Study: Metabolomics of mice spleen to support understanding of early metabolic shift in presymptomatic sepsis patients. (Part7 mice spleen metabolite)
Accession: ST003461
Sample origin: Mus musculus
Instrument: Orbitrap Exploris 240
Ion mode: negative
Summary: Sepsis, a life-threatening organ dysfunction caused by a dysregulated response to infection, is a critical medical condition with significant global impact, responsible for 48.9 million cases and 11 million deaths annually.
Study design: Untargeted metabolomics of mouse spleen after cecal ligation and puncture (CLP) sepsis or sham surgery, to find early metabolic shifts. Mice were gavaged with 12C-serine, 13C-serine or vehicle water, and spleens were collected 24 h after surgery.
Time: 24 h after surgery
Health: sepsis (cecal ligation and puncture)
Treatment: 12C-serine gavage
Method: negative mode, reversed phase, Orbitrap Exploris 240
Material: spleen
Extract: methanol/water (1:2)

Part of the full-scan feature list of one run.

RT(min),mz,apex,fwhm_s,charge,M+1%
6.33,274.120,1.5e5,3,-,-
6.33,546.212,1.3e5,3,-,-
6.33,571.214,1.3e5,3,-,-
6.33,352.151,1.2e5,3,-,-
6.33,358.084,1.2e5,3,-,-
6.33,314.133,1.1e5,3,-,-
6.33,298.177,1.0e5,6,-,-
6.33,112.988,9.9e4,3,-,-
6.33,377.027,8.9e4,4,-,-
6.33,273.163,8.3e4,3,-,-
6.33,382.048,8.3e4,3,-,-
6.33,465.055,8.2e4,3,-,-
6.33,342.123,8.0e4,3,-,-
6.33,352.025,7.2e4,3,-,-
6.33,480.208,6.7e4,3,-,-
6.33,287.115,6.4e4,3,-,-
6.33,203.074,6.0e4,4,-,-
6.33,342.058,5.9e4,3,-,-
6.33,312.078,5.7e4,3,-,-
6.34,378.204,4.4e5,3,1,22
6.34,314.209,2.6e5,3,-,-
6.34,576.226,2.2e5,3,-,-
6.34,387.056,1.2e5,4,-,-
6.34,727.836,1.1e5,2,-,-
6.34,442.066,1.0e5,4,-,-
6.35,444.197,1.7e5,5,-,-
6.35,362.172,1.4e5,3,-,-
6.35,834.401,1.0e5,3,-,-
6.35,359.173,9.3e4,3,-,-
6.35,438.073,7.6e4,3,-,-
6.35,476.216,6.1e4,3,-,-
6.35,368.177,5.7e4,5,-,-
6.36,165.019,3.1e5,5,-,-
6.36,691.817,1.5e5,3,2,97
6.36,121.029,1.4e5,5,-,-
6.36,427.176,1.4e5,3,-,-
6.36,454.195,1.1e5,3,-,-
6.36,207.837,6.5e4,11,-,-
6.37,505.192,2.3e5,3,1,23
6.37,239.903,1.7e5,55,-,-
6.37,625.819,9.8e4,3,2,68
6.38,408.063,3.5e5,3,-,-
6.38,398.034,2.6e5,3,-,-
6.38,260.104,2.4e5,3,-,-
6.38,331.141,2.3e5,3,-,-
6.38,648.301,2.1e5,3,2,70
6.38,528.268,1.6e5,3,-,-
6.38,595.271,1.2e5,3,-,-
6.38,388.005,1.1e5,3,-,-
6.38,527.287,9.2e4,3,-,-
6.38,485.223,8.5e4,3,-,-
6.38,363.065,8.3e4,3,-,-
6.38,377.133,7.8e4,3,-,-
6.38,400.030,7.7e4,3,-,-
6.38,259.130,7.4e4,3,-,-
6.38,389.013,7.0e4,3,-,-
6.38,390.002,6.7e4,3,-,-
6.38,762.429,6.5e4,3,-,-
6.38,519.248,5.4e4,4,1,44
6.38,407.207,5.3e4,3,-,-
6.40,364.188,2.4e5,3,-,-
6.40,755.367,1.5e5,3,2,91
6.41,293.115,2.7e5,3,-,-
6.41,261.088,2.4e5,3,-,-
6.41,344.219,1.6e5,4,-,-
6.41,437.252,7.6e4,3,-,-
6.41,473.208,7.3e4,4,-,-
6.41,456.294,6.5e4,3,-,-
6.41,438.037,6.1e4,3,-,-
6.42,783.878,4.7e5,3,2,86
6.42,539.258,3.2e5,2,1,25
6.42,336.106,2.6e5,3,-,-
6.42,366.011,2.3e5,3,-,-
6.42,709.859,2.2e5,3,2,71
6.42,419.042,2.1e5,3,-,-
6.42,376.040,2.0e5,3,1,16
6.42,409.013,1.1e5,3,-,-
6.42,374.045,1.0e5,3,-,-
6.42,342.106,7.5e4,3,-,-
6.43,304.130,3.3e5,3,1,20
6.43,406.050,2.2e5,3,-,-
6.43,690.347,2.0e5,3,1,45
6.43,396.021,1.4e5,3,-,-
6.43,375.121,9.4e4,3,-,-
6.43,369.214,5.6e4,3,-,-
6.44,778.458,8.8e4,3,-,-
6.44,483.207,7.8e4,3,-,-
6.45,407.144,4.9e5,3,-,-
6.45,438.073,3.7e5,3,1,20
6.45,428.044,2.5e5,3,-,-
6.45,788.935,2.2e5,3,2,84
6.45,383.047,2.0e5,3,-,-
6.45,393.076,1.9e5,3,-,-
6.45,361.138,1.7e5,3,-,-
6.45,418.016,1.3e5,3,-,-
6.45,300.136,1.1e5,3,-,-
6.45,715.824,1.0e5,3,-,-
6.45,420.013,8.5e4,3,-,-
6.45,430.041,7.8e4,3,-,-
6.45,391.235,6.3e4,3,-,-
6.46,470.262,3.1e5,3,-,-
6.46,332.125,3.1e5,3,-,-
6.46,330.204,2.5e5,3,-,-
6.46,444.197,1.3e5,3,-,-
6.46,761.385,1.0e5,3,-,-
6.46,334.178,7.4e4,5,-,-
6.47,314.209,3.1e5,3,1,14
6.47,213.964,1.6e5,4,-,-
6.47,428.202,1.5e5,3,-,-
6.47,427.220,9.0e4,3,-,-
6.47,419.241,6.6e4,3,-,-
6.48,378.065,3.7e5,3,-,-
6.48,368.036,1.5e5,3,-,-
6.48,343.096,1.0e5,3,-,-
6.48,370.033,8.8e4,3,-,-
6.48,436.134,7.6e4,3,-,-
6.48,322.141,6.8e4,3,-,-
6.48,476.169,6.4e4,3,-,-
6.48,848.418,5.8e4,3,-,-
6.48,358.118,5.7e4,3,-,-
6.48,357.214,5.6e4,7,-,-
6.49,446.158,4.3e5,3,-,-
6.49,125.873,2.6e5,13,-,-
6.49,348.157,9.4e4,5,1,19
6.49,368.142,7.9e4,3,-,-
6.49,395.161,7.0e4,3,-,-
6.49,550.252,5.8e4,13,-,-
6.51,396.022,4.0e5,3,-,-
6.51,375.121,3.1e5,3,-,-
6.51,419.197,2.4e5,3,-,-
6.51,371.266,2.2e5,3,-,-
6.51,385.993,1.6e5,3,-,-
6.51,456.294,1.0e5,3,-,-
6.51,361.053,9.2e4,3,-,-
6.51,387.990,8.2e4,3,-,-
6.51,427.256,7.1e4,3,-,-
6.52,318.110,3.5e5,3,1,13
6.52,271.166,1.1e5,4,-,-
6.52,448.242,1.0e5,3,-,-
6.52,596.313,9.3e4,2,-,-
6.52,790.886,7.0e4,3,-,-
6.52,431.251,5.6e4,3,-,-
6.53,230.997,4.8e5,3,-,-
6.53,626.205,4.5e5,2,-,-
6.53,388.005,3.5e5,3,-,-
6.53,363.065,3.4e5,3,1,24
6.53,331.128,3.1e5,3,-,-
6.53,499.239,3.1e5,3,1,17
6.53,307.130,2.5e5,3,-,-
6.53,353.036,2.3e5,3,-,-
6.53,385.246,2.3e5,3,-,-
6.53,389.013,2.2e5,3,-,-
6.53,399.273,2.1e5,3,-,-
6.53,390.002,1.9e5,3,-,-
6.53,421.223,1.6e5,3,-,-
6.53,406.067,1.4e5,3,-,-
6.53,362.057,1.3e5,3,-,-
6.53,399.115,1.3e5,3,-,-
6.53,431.053,1.2e5,3,-,-
6.53,391.009,1.1e5,3,-,-
6.53,379.109,1.1e5,3,-,-
6.53,421.040,9.8e4,3,-,-
6.53,508.996,9.0e4,3,-,-
6.53,476.050,8.1e4,3,-,-
6.53,355.033,7.6e4,3,-,-
6.53,300.099,7.6e4,3,-,-
6.53,396.039,7.5e4,3,-,-
6.53,423.220,6.6e4,3,-,-
6.53,392.219,6.3e4,3,-,-
6.53,411.011,6.2e4,3,-,-
6.53,352.028,5.5e4,3,-,-
6.54,440.035,2.0e5,3,-,-
6.54,608.367,1.3e5,3,-,-
6.54,430.006,1.1e5,3,-,-
6.54,443.251,1.0e5,3,-,-
6.54,878.118,1.0e5,2,3,131
6.54,414.186,7.0e4,3,-,-
6.55,916.461,1.4e5,3,3,154
6.55,760.426,7.6e4,3,-,-
6.55,357.145,7.3e4,3,-,-
6.55,695.304,6.9e4,3,-,-
6.56,343.199,1.6e5,7,1,19
6.57,447.074,1.9e5,3,-,-
6.57,416.144,1.2e5,3,-,-
6.58,444.197,4.3e5,3,1,19
6.58,316.188,1.5e5,7,-,-
6.58,370.139,9.1e4,3,-,-
6.58,258.146,8.5e4,3,-,-
6.58,334.178,8.0e4,4,-,-
6.58,366.180,7.2e4,3,-,-
6.58,834.459,6.9e4,3,-,-
6.58,402.076,6.7e4,3,-,-
6.59,472.058,2.0e5,3,1,31
6.59,375.171,1.9e5,3,-,-
6.59,403.200,1.6e5,4,1,22
6.59,427.060,1.4e5,3,-,-
6.59,462.029,1.4e5,3,-,-
6.59,395.122,1.3e5,3,-,-
6.59,538.246,1.0e5,3,-,-
6.59,417.031,9.7e4,3,-,-
